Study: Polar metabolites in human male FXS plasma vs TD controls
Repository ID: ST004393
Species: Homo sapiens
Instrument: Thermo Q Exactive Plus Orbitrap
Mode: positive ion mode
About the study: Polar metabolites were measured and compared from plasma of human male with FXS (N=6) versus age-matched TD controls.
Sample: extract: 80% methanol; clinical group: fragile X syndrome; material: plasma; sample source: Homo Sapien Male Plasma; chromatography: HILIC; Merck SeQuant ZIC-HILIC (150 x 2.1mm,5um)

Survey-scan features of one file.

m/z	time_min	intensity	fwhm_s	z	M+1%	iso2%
138.102	6.30	2.8e6	20	-	-	-
116.071	6.30	2.0e6	11	-	-	-
148.097	6.30	1.1e6	24	1	7	-
205.118	6.32	1.0e7	16	1	9	-
104.071	6.32	9.7e6	11	1	5	-
88.076	6.32	8.7e6	17	-	-	-
115.087	6.32	1.2e6	47	-	-	-
74.097	6.34	6.4e6	46	-	-	-
224.128	6.34	2.0e6	206	1	13	-
160.097	6.34	1.4e6	14	1	8	-
72.081	6.37	1.2e7	7	-	-	-
86.097	6.37	1.6e6	20	-	-	-
124.087	6.39	4.9e6	24	1	8	-
170.092	6.42	1.9e7	16	1	8	1
138.102	6.42	2.9e6	10	-	-	-
129.102	6.42	2.5e6	20	1	8	-
72.081	6.44	1.8e7	4	1	5	-
130.086	6.44	1.4e6	14	1	8	-
126.103	6.44	1.4e6	20	-	-	-
194.117	6.44	1.3e6	206	-	-	-
127.087	6.44	1.2e6	14	-	-	-
123.103	6.44	6.0e5	9	-	-	-
123.055	6.46	3.0e6	11	-	-	-
100.112	6.46	5.6e5	11	-	-	-
105.102	6.49	7.8e6	64	-	-	-
104.118	6.49	2.7e6	61	-	-	-
72.081	6.51	1.5e7	6	-	-	-
88.076	6.51	8.6e6	31	-	-	-
146.081	6.51	1.2e6	14	1	10	8
113.108	6.53	5.1e6	121	-	-	-
125.071	6.53	1.9e6	13	-	-	-
130.159	6.53	9.7e5	123	-	-	-
90.092	6.56	1.2e6	7	-	-	-
147.113	6.65	3.3e6	20	1	7	-
234.077	6.65	2.1e6	56	1	9	-
160.034	6.65	5.6e5	16	-	-	-
138.102	6.68	4.4e6	7	1	6	-
250.051	6.68	2.0e6	29	1	7	7
116.066	6.68	1.9e6	6	-	-	-
126.103	6.68	1.4e6	10	-	-	-
194.084	6.68	9.2e5	57	-	-	-
139.123	6.68	8.8e5	137	1	9	25
116.076	6.68	7.5e5	13	-	-	-
176.128	6.68	6.9e5	13	-	-	-
116.065	6.68	5.6e5	10	-	-	-
186.124	6.68	5.2e5	111	-	-	-
70.066	6.70	1.7e7	6	1	7	-
117.074	6.70	1.5e7	14	1	8	-
90.092	6.70	2.3e6	19	1	5	-
140.118	6.70	1.8e6	33	1	12	-
125.071	6.70	1.7e6	13	-	-	-
168.069	6.70	1.4e6	67	-	-	-
203.139	6.70	1.1e6	14	1	11	-
157.097	6.70	6.6e5	19	-	-	-
154.134	6.70	6.5e5	90	-	-	-
116.071	6.72	2.5e8	14	1	0	-
121.087	6.72	4.3e6	13	-	-	-
86.097	6.72	1.5e6	23	-	-	-
70.066	6.75	1.7e7	6	1	7	-
74.079	6.75	6.2e5	14	-	-	-
124.087	6.77	2.5e6	14	-	-	-
136.076	6.77	2.5e6	9	1	9	-
126.102	6.77	1.4e6	6	-	-	-
119.049	6.77	6.2e5	16	1	11	-
189.123	6.77	5.7e5	16	1	12	-
145.133	6.77	5.1e5	70	-	-	-
182.081	6.80	6.6e6	14	1	10	-
138.102	6.80	4.0e6	27	-	-	-
165.054	6.80	2.3e6	16	1	11	-
123.044	6.80	9.4e5	14	1	7	-
241.154	6.80	6.4e5	19	1	14	-
188.101	6.80	6.2e5	14	-	-	-
147.044	6.80	5.8e5	16	-	-	-
91.055	6.80	5.3e5	19	-	-	-
123.055	6.84	2.7e6	6	-	-	-
87.092	6.84	1.5e6	33	1	8	-
205.118	6.91	2.0e7	11	1	9	1
127.087	6.91	1.1e6	27	-	-	-
229.154	6.94	8.4e6	13	1	11	-
140.118	6.94	1.9e6	13	-	-	-
129.102	6.94	1.4e6	38	-	-	-
126.103	6.94	1.3e6	23	-	-	-
115.087	6.94	1.2e6	26	-	-	-
111.092	6.94	1.1e6	228	1	7	-
114.103	6.94	5.0e5	71	-	-	-
105.102	6.96	7.7e6	10	1	5	-
249.108	6.96	6.4e6	16	1	12	1
74.097	6.96	5.8e6	13	-	-	-
233.124	6.96	7.1e5	14	-	-	-
271.077	6.99	5.2e5	14	1	20	-
123.040	7.03	8.8e5	104	1	13	-
219.097	7.03	6.5e5	11	-	-	-
88.076	7.06	8.7e6	36	-	-	-
105.102	7.06	7.8e6	14	-	-	-
162.090	7.06	7.1e5	13	-	-	-
163.109	7.08	2.4e6	16	1	7	-
102.092	7.08	1.9e6	14	-	-	-
103.039	7.08	1.1e6	16	-	-	-
162.112	7.10	7.1e8	14	1	8	1
146.117	7.15	1.6e7	14	1	8	-
160.133	7.15	1.1e7	13	1	8	8
124.087	7.18	1.9e6	7	-	-	-
175.108	7.20	8.4e5	11	-	-	-
176.092	7.20	7.9e5	46	-	-	-
104.107	7.22	4.3e6	34	-	-	-
144.102	7.22	2.2e6	10	1	8	-
74.097	7.25	6.1e6	7	-	-	-
123.055	7.25	3.8e6	14	-	-	-
74.097	7.34	5.8e6	7	-	-	-
144.102	7.34	1.7e6	7	-	-	-
116.071	7.34	1.6e6	23	-	-	-
129.102	7.34	1.2e6	39	-	-	-
139.123	7.34	7.8e5	71	-	-	-
123.055	7.37	4.3e6	7	-	-	-
259.092	7.37	6.2e5	10	1	12	-
276.144	7.39	1.2e6	10	1	14	-
168.069	7.39	7.2e5	44	-	-	-
212.095	7.44	3.4e7	21	1	7	4
252.144	7.44	7.0e5	147	-	-	-
72.081	7.46	8.8e5	6	-	-	-
158.154	7.48	6.1e5	24	-	-	-
191.102	7.53	4.7e6	21	1	7	-
90.055	7.56	1.1e6	13	-	-	-
136.062	7.58	8.7e6	39	1	6	-
189.123	7.58	1.6e6	13	1	7	-
144.102	7.58	9.7e5	17	-	-	-
252.107	7.58	8.7e5	10	1	8	-
74.097	7.60	5.3e6	7	-	-	-
205.068	7.63	5.2e5	10	-	-	-
194.102	7.65	2.9e6	78	1	8	-
205.082	7.65	2.2e6	10	1	7	-
104.107	7.68	3.4e6	13	-	-	-
235.092	7.68	2.0e6	23	1	9	-
140.118	7.70	2.2e6	19	-	-	-
72.081	7.70	1.6e6	13	-	-	-
124.087	7.72	2.1e6	41	-	-	-
127.087	7.72	1.5e6	9	-	-	-
111.075	7.75	9.5e5	4	-	-	-
212.139	7.75	6.4e5	43	-	-	-
177.102	7.75	5.0e5	44	-	-	-
120.066	7.77	9.1e6	13	1	5	-
74.061	7.77	2.5e6	11	-	-	-
102.055	7.77	2.3e6	9	-	-	-
156.042	7.77	9.2e5	9	-	-	-
318.129	7.79	7.0e5	11	1	12	-
156.077	7.82	1.2e8	13	1	7	1
110.071	7.82	3.8e7	13	1	5	-
88.076	7.82	1.2e7	17	1	5	-
105.102	7.82	1.0e7	17	-	-	-
127.087	7.82	1.8e6	28	1	7	-
126.103	7.82	1.5e6	30	-	-	-
115.088	7.82	1.4e6	13	-	-	-
93.045	7.82	1.4e6	13	-	-	-
132.065	7.82	1.0e6	6	-	-	-
144.113	7.82	6.3e5	38	-	-	-
74.097	7.84	6.2e6	20	-	-	-
162.097	7.84	5.2e6	13	-	-	-
95.061	7.84	2.1e6	16	1	8	-
90.092	7.84	1.5e6	74	-	-	-
157.074	7.84	1.3e6	13	-	-	-
112.087	7.84	9.6e5	20	-	-	-
114.103	7.84	6.8e5	17	-	-	-
88.076	7.87	1.1e7	11	1	5	-
106.086	7.87	9.7e6	17	1	5	-
178.059	7.87	5.1e6	13	1	6	-
111.055	7.87	4.8e6	10	1	5	-
104.107	7.87	3.3e6	14	-	-	-
156.042	7.87	1.2e6	4	-	-	-
203.175	7.87	1.2e6	43	1	10	-
195.113	7.87	1.0e6	40	1	12	-
166.097	7.87	9.3e5	26	-	-	-
152.118	7.87	8.7e5	51	-	-	-
220.108	7.87	7.8e5	17	-	-	-
156.070	7.87	7.6e5	13	-	-	-
70.066	7.87	6.2e5	43	-	-	-
213.123	7.87	6.1e5	36	-	-	-
202.097	7.87	6.0e5	20	-	-	-
238.118	7.87	5.7e5	14	-	-	-
104.118	7.89	4.8e6	16	-	-	-
87.092	7.89	2.5e6	16	-	-	-
83.061	7.89	2.4e6	9	-	-	-
90.055	7.91	1.0e7	6	-	-	-
132.066	7.91	3.8e6	7	1	6	12
133.080	7.94	1.3e7	10	1	13	-
111.055	7.94	3.7e6	10	-	-	-
132.071	7.94	1.7e6	6	-	-	-
136.048	7.94	1.2e6	7	1	8	-
132.083	7.94	8.2e5	11	-	-	-
132.061	7.94	5.4e5	13	-	-	-
113.108	7.96	3.0e6	10	-	-	-
132.077	7.98	2.9e8	13	1	4	1
114.066	7.98	6.3e6	14	1	4	-
258.110	7.98	4.5e6	13	1	9	-
133.074	7.98	3.4e6	9	1	4	-
170.032	7.98	8.3e5	14	-	-	-
90.055	8.01	1.5e7	11	1	4	-
114.066	8.01	6.6e6	11	1	4	-
104.118	8.01	4.8e6	23	-	-	-
104.107	8.01	4.1e6	9	-	-	-
87.092	8.01	2.6e6	23	-	-	-
154.059	8.01	1.6e6	11	-	-	-
280.092	8.01	1.0e6	11	1	12	-
86.060	8.01	7.4e5	21	-	-	-
343.164	8.01	5.9e5	17	-	-	-
105.102	8.03	9.8e6	13	-	-	-
122.081	8.03	7.0e6	27	-	-	-
132.072	8.03	1.8e6	13	-	-	-
203.052	8.03	1.7e6	13	-	-	-
132.073	8.03	1.2e6	7	-	-	-
229.129	8.03	9.0e5	11	-	-	-
129.066	8.05	4.6e7	13	1	6	-
83.061	8.05	6.7e6	9	1	5	-
309.129	8.05	1.5e6	14	1	16	-
114.103	8.05	7.8e5	24	-	-	-
140.068	8.05	7.7e5	13	-	-	-
84.045	8.08	9.7e6	4	-	-	-
234.077	8.08	5.8e6	17	1	7	4
250.051	8.08	2.1e6	36	-	-	-
230.096	8.08	1.0e6	13	-	-	-
331.111	8.08	8.9e5	13	1	15	-
104.107	8.10	3.9e6	11	-	-	-
126.103	8.10	1.0e6	18	-	-	-
217.129	8.10	9.4e5	13	-	-	-
979.719	8.10	8.1e5	18	-	-	-
230.150	8.10	6.7e5	41	-	-	-
280.186	8.13	7.8e5	30	-	-	-
979.608	8.13	7.0e5	13	3	109	-
979.497	8.13	5.8e5	18	3	182	-
169.058	8.15	1.1e7	13	1	6	-
151.048	8.15	2.6e6	13	-	-	-
152.032	8.15	1.5e6	11	-	-	-
229.118	8.15	1.1e6	14	-	-	-
147.076	8.20	1.2e8	16	1	0	1
130.050	8.20	1.2e8	16	1	6	1
84.045	8.20	2.8e7	10	1	5	-
171.076	8.20	2.8e6	16	1	8	-
101.071	8.20	2.7e6	16	1	6	-
126.022	8.20	2.7e6	9	-	-	-
113.108	8.20	2.1e6	13	-	-	-
153.066	8.20	7.7e5	10	-	-	-
980.053	8.20	6.6e5	17	-	-	-
211.108	8.20	5.3e5	16	-	-	-
148.080	8.22	6.8e6	16	1	2	-
124.087	8.22	1.6e6	21	-	-	-
86.060	8.22	1.5e6	14	-	-	-
146.081	8.22	1.0e6	17	1	17	24
194.129	8.22	6.2e5	13	-	-	-
131.047	8.22	5.7e5	13	-	-	-
130.054	8.24	8.5e5	14	-	-	-
128.118	8.24	5.2e5	47	-	-	-
74.097	8.27	6.0e6	33	-	-	-
365.105	8.27	1.4e6	9	1	13	-
128.071	8.27	6.0e5	18	-	-	-
113.108	8.29	2.8e6	13	-	-	-
239.064	8.29	7.2e5	9	-	-	-
133.061	8.34	1.4e6	11	-	-	-
314.095	8.34	6.5e5	6	-	-	-
249.108	8.34	5.7e5	7	-	-	-
217.082	8.36	8.2e6	14	1	8	1
177.087	8.36	3.4e6	10	1	7	-
189.087	8.36	1.6e6	14	-	-	-
292.114	8.36	5.6e5	16	-	-	-
349.055	8.50	5.7e6	17	1	12	-
132.066	8.50	5.5e6	8	1	8	-
287.055	8.50	2.0e6	18	1	15	-
331.061	8.50	1.2e6	16	-	-	-
102.054	8.50	7.4e5	10	-	-	-
293.098	8.53	4.5e8	18	1	11	2
661.082	8.53	4.0e7	14	1	23	6
160.060	8.53	1.4e7	18	1	5	-
496.063	8.53	1.0e7	13	2	33	-
335.037	8.53	5.8e6	17	1	12	-
73.453	8.53	2.0e6	13	-	-	-
247.092	8.53	1.6e6	20	1	12	-
665.074	8.53	1.6e6	13	1	24	-
328.082	8.53	1.6e6	17	1	10	-
661.583	8.53	1.5e6	10	1	21	-
410.018	8.53	1.1e6	14	-	-	-
515.036	8.53	9.5e5	13	2	35	-
73.274	8.53	8.6e5	13	-	-	-
498.060	8.53	7.9e5	13	2	31	-
114.055	8.53	7.7e5	25	-	-	-
975.141	8.53	7.4e5	11	1	36	-
339.034	8.53	6.7e5	16	-	-	-
226.026	8.53	6.0e5	11	-	-	-
376.064	8.53	5.4e5	14	-	-	-
645.104	8.55	3.7e6	13	1	39	21
139.018	8.55	2.4e6	28	-	-	-
991.119	8.55	1.9e6	11	1	36	14
97.992	8.55	1.6e6	27	-	-	-
350.018	8.55	9.6e5	16	2	39	-
488.074	8.55	5.5e5	13	-	-	-
331.044	8.57	2.7e8	17	1	11	2
372.071	8.57	1.9e7	17	1	13	2
315.067	8.57	1.9e7	17	1	18	13
132.065	8.57	6.4e6	10	1	6	-
826.100	8.57	2.2e6	10	2	51	-
148.060	8.57	1.6e6	4	1	19	-
293.065	8.57	6.3e5	14	-	-	-
82.760	8.57	5.0e5	17	-	-	-
371.075	8.60	1.3e6	21	-	-	-
293.061	8.60	5.3e5	11	-	-	-
353.026	8.62	1.5e6	28	1	10	-
171.959	8.62	5.1e5	16	-	-	-
106.050	8.64	1.0e6	13	-	-	-
102.055	8.64	6.7e5	6	-	-	-
478.098	8.64	5.9e5	11	-	-	-
148.060	8.67	4.6e6	10	1	7	-
959.214	8.67	5.8e5	4	-	-	-
118.061	8.72	2.6e6	14	1	5	-
159.076	8.79	7.8e6	13	1	6	-
176.103	8.79	6.6e6	13	1	6	-
316.083	8.79	1.5e6	30	-	-	-
184.073	8.79	1.0e6	13	-	-	-
113.071	8.79	8.3e5	14	-	-	-
647.092	8.79	5.7e5	13	1	24	-
317.056	8.81	7.1e6	13	1	11	2
355.011	8.81	1.2e6	11	1	9	52
315.079	8.86	1.4e7	30	-	-	-
350.015	8.93	1.0e6	13	-	-	-
346.009	8.93	7.8e5	21	-	-	-
349.017	8.95	8.2e5	13	-	-	-
88.076	9.00	4.6e6	24	-	-	-
74.097	9.02	5.6e6	28	-	-	-
276.119	9.05	1.8e6	10	1	12	-
105.102	9.07	6.3e6	9	-	-	-
298.052	9.07	1.0e6	17	1	10	10
88.076	9.10	8.4e6	6	-	-	-
156.077	9.14	5.0e5	73	-	-	-
136.062	9.17	4.5e6	92	-	-	-
105.102	9.22	1.0e7	10	-	-	-
127.087	9.24	6.0e5	56	-	-	-
74.097	9.26	5.7e6	12	-	-	-
241.031	9.29	4.6e6	13	1	7	9
263.013	9.31	9.5e5	13	-	-	-
126.103	9.31	5.9e5	105	-	-	-
87.092	9.46	1.3e6	97	1	6	-
114.103	9.46	5.7e5	101	-	-	-
104.118	9.48	2.3e6	48	-	-	-
88.076	9.50	1.2e7	13	1	5	-
105.102	9.62	1.2e7	13	1	5	-
74.097	9.62	6.3e6	7	-	-	-
104.107	9.70	4.9e6	6	-	-	-
105.102	9.72	1.2e7	40	-	-	-
127.087	9.72	5.6e5	69	-	-	-
88.076	9.75	1.2e7	37	-	-	-
104.107	9.77	1.3e7	4	-	-	-
317.056	9.91	1.6e6	13	1	11	-
104.107	9.96	3.4e7	14	1	0	-
105.110	9.96	1.9e6	17	-	-	-
471.006	10.06	5.2e5	26	-	-	-
175.144	10.37	5.7e5	17	-	-	-
88.076	10.49	1.1e7	14	-	-	-
105.102	10.49	1.1e7	16	-	-	-
104.118	10.49	1.6e6	49	1	5	-
203.150	10.56	3.5e6	17	1	9	-
88.076	10.66	1.1e7	12	-	-	-
293.097	10.83	5.2e6	13	1	11	2
74.097	10.88	5.3e6	17	-	-	-
88.076	11.07	9.4e6	12	-	-	-
105.102	11.09	8.4e6	9	-	-	-
189.160	11.31	1.3e6	17	1	10	-
127.087	11.33	5.0e5	13	-	-	-
105.102	11.36	1.1e7	14	-	-	-
116.071	11.45	3.7e6	20	1	6	-
133.097	11.48	3.3e6	19	1	6	-
115.087	11.48	1.4e6	22	1	6	-
88.076	11.55	1.2e7	36	-	-	-
105.102	11.55	1.2e7	10	-	-	-
127.087	11.55	5.2e5	27	-	-	-
88.076	11.60	1.1e7	6	-	-	-
105.102	11.65	1.1e7	6	-	-	-
161.128	11.89	1.0e6	17	1	9	-
105.103	11.91	1.1e7	10	-	-	-
127.087	11.91	5.4e5	17	-	-	-
88.076	12.35	1.1e7	10	-	-	-
127.087	12.42	5.6e5	42	-	-	-
147.113	12.54	8.0e6	20	1	7	-
130.086	12.54	5.8e6	19	1	6	-
84.081	12.54	2.8e6	19	1	6	-
88.076	12.66	1.1e7	10	-	-	-
87.092	12.68	1.4e6	316	-	-	-
105.102	12.80	1.0e7	19	-	-	-
74.097	12.85	6.2e6	7	-	-	-
127.087	12.95	5.0e5	19	-	-	-
74.097	13.02	7.0e6	19	-	-	-
181.139	13.02	1.4e6	23	-	-	-
175.119	13.04	2.4e7	22	1	6	-
88.076	13.48	7.5e6	6	-	-	-
189.135	13.55	8.3e5	20	1	8	-
105.103	13.58	7.4e6	17	-	-	-
74.097	13.65	6.3e6	28	-	-	-
105.103	13.70	9.0e6	7	-	-	-
74.097	13.82	7.0e6	17	-	-	-
88.076	13.87	1.0e7	13	-	-	-
105.103	13.87	9.3e6	14	-	-	-
88.076	13.99	9.8e6	9	-	-	-
127.087	14.03	5.4e5	59	1	8	-
105.102	14.13	9.1e6	12	-	-	-
74.097	14.25	7.4e6	49	-	-	-
